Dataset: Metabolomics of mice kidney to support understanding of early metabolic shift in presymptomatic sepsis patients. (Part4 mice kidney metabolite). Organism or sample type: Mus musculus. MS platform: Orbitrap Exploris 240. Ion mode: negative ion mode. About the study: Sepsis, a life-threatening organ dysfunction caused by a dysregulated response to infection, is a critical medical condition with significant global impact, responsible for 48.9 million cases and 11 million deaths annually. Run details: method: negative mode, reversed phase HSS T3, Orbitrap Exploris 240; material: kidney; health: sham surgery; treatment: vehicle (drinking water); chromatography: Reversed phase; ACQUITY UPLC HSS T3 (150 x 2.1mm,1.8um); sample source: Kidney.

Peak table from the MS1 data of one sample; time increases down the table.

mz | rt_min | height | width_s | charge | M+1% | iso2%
74.716 | 7.40 | 1.2e5 | 3 | - | - | -
224.027 | 7.40 | 1.1e5 | 3 | - | - | -
771.360 | 7.40 | 1.0e5 | 3 | - | - | -
241.073 | 7.40 | 8.9e4 | 3 | - | - | -
225.025 | 7.40 | 8.2e4 | 3 | - | - | -
385.961 | 7.40 | 8.2e4 | 2 | - | - | -
715.462 | 7.40 | 6.7e4 | 2 | - | - | -
287.198 | 7.41 | 4.3e5 | 3 | 1 | 21 | -
185.082 | 7.41 | 1.5e5 | 4 | - | - | -
491.301 | 7.41 | 6.3e4 | 3 | - | - | -
501.329 | 7.43 | 1.8e5 | 3 | - | - | -
455.324 | 7.43 | 9.4e4 | 3 | 1 | 24 | -
668.386 | 7.43 | 7.9e4 | 3 | - | - | -
210.077 | 7.44 | 7.6e4 | 2 | - | - | -
810.441 | 7.44 | 6.5e4 | 4 | 2 | 82 | -
416.277 | 7.45 | 6.8e4 | 4 | - | - | -
243.171 | 7.45 | 6.5e4 | 4 | - | - | -
299.026 | 7.46 | 4.3e5 | 3 | - | - | -
300.026 | 7.46 | 9.5e4 | 3 | - | - | -
301.023 | 7.46 | 6.1e4 | 3 | - | - | -
403.197 | 7.47 | 6.0e4 | 4 | - | - | -
617.367 | 7.48 | 2.0e5 | 3 | - | - | -
386.230 | 7.48 | 6.3e4 | 3 | - | - | -
165.979 | 7.49 | 2.9e5 | 3 | - | - | -
159.103 | 7.49 | 8.8e4 | 3 | - | - | -
766.884 | 7.49 | 7.1e4 | 3 | 2 | 96 | -
752.456 | 7.50 | 7.5e4 | 3 | - | - | -
951.163 | 7.50 | 7.3e4 | 3 | - | - | -
213.113 | 7.51 | 8.4e4 | 4 | - | - | -
241.039 | 7.51 | 8.2e4 | 3 | - | - | -
435.958 | 7.53 | 1.2e5 | 3 | - | - | -
271.155 | 7.53 | 1.2e5 | 3 | - | - | -
269.085 | 7.53 | 7.1e4 | 3 | - | - | -
185.118 | 7.54 | 1.1e5 | 3 | - | - | -
518.179 | 7.55 | 2.2e5 | 3 | 1 | 21 | -
440.163 | 7.55 | 1.1e5 | 3 | - | - | -
467.182 | 7.55 | 9.1e4 | 3 | - | - | -
144.962 | 7.55 | 6.8e4 | 3 | - | - | -
190.949 | 7.55 | 6.4e4 | 3 | - | - | -
228.161 | 7.56 | 3.4e5 | 3 | 1 | 14 | -
102.949 | 7.56 | 2.1e5 | 3 | - | - | -
269.046 | 7.56 | 9.1e4 | 3 | - | - | -
188.951 | 7.56 | 8.9e4 | 3 | - | - | -
257.176 | 7.57 | 1.3e5 | 3 | - | - | -
250.976 | 7.58 | 1.9e5 | 3 | - | - | -
417.213 | 7.58 | 1.3e5 | 4 | - | - | -
388.270 | 7.58 | 8.1e4 | 3 | - | - | -
257.082 | 7.58 | 7.6e4 | 3 | - | - | -
345.156 | 7.59 | 1.4e5 | 3 | - | - | -
134.987 | 7.59 | 1.0e5 | 3 | - | - | -
287.150 | 7.59 | 8.3e4 | 3 | - | - | -
152.035 | 7.59 | 6.1e4 | 3 | - | - | -
89.024 | 7.60 | 4.3e5 | 16 | - | - | -
101.934 | 7.60 | 3.0e5 | 12 | - | - | -
159.103 | 7.61 | 7.1e4 | 3 | - | - | -
251.096 | 7.63 | 7.0e4 | 3 | - | - | -
221.082 | 7.64 | 9.3e4 | 3 | - | - | -
627.391 | 7.65 | 3.5e5 | 3 | 1 | 37 | -
291.070 | 7.65 | 3.4e5 | 3 | - | - | -
700.360 | 7.65 | 1.1e5 | 3 | - | - | -
143.935 | 7.66 | 6.6e4 | 6 | - | - | -
227.129 | 7.67 | 1.6e5 | 3 | - | - | -
215.129 | 7.68 | 5.2e5 | 3 | 1 | 11 | -
299.198 | 7.68 | 4.9e5 | 3 | 1 | 16 | -
431.229 | 7.68 | 3.2e5 | 4 | 1 | 21 | -
373.045 | 7.69 | 9.2e4 | 5 | - | - | -
329.085 | 7.70 | 1.4e5 | 3 | - | - | -
415.234 | 7.71 | 6.6e4 | 3 | - | - | -
283.101 | 7.71 | 6.1e4 | 3 | - | - | -
199.134 | 7.73 | 2.3e5 | 3 | - | - | -
387.099 | 7.73 | 1.8e5 | 3 | - | - | -
173.118 | 7.73 | 1.3e5 | 4 | - | - | -
371.104 | 7.73 | 1.2e5 | 3 | - | - | -
342.101 | 7.73 | 7.9e4 | 3 | - | - | -
413.975 | 7.74 | 5.2e5 | 3 | 1 | 32 | 13
298.047 | 7.74 | 2.5e5 | 3 | - | - | -
299.044 | 7.74 | 1.5e5 | 3 | - | - | -
281.027 | 7.74 | 1.4e5 | 3 | - | - | -
315.058 | 7.74 | 1.4e5 | 3 | - | - | -
223.028 | 7.74 | 1.2e5 | 3 | - | - | -
348.220 | 7.76 | 6.7e4 | 2 | - | - | -
327.164 | 7.77 | 6.7e4 | 3 | - | - | -
253.145 | 7.78 | 1.3e5 | 3 | - | - | -
125.873 | 7.79 | 3.9e5 | 3 | - | - | -
459.980 | 7.79 | 1.4e5 | 3 | - | - | -
211.134 | 7.79 | 7.5e4 | 5 | - | - | -
193.087 | 7.80 | 9.6e4 | 3 | - | - | -
462.877 | 7.80 | 8.7e4 | 34 | - | - | -
396.960 | 7.82 | 3.1e5 | 3 | - | - | -
381.987 | 7.82 | 2.4e5 | 3 | - | - | -
321.982 | 7.82 | 1.6e5 | 3 | - | - | -
451.970 | 7.82 | 1.3e5 | 3 | - | - | -
363.925 | 7.82 | 9.2e4 | 3 | - | - | -
371.958 | 7.82 | 9.2e4 | 3 | - | - | -
355.029 | 7.82 | 8.4e4 | 3 | - | - | -
427.989 | 7.82 | 8.0e4 | 3 | - | - | -
173.118 | 7.82 | 7.8e4 | 3 | - | - | -
239.060 | 7.82 | 7.3e4 | 3 | - | - | -
447.134 | 7.85 | 6.0e4 | 3 | - | - | -
115.921 | 7.86 | 3.3e5 | 14 | - | - | -
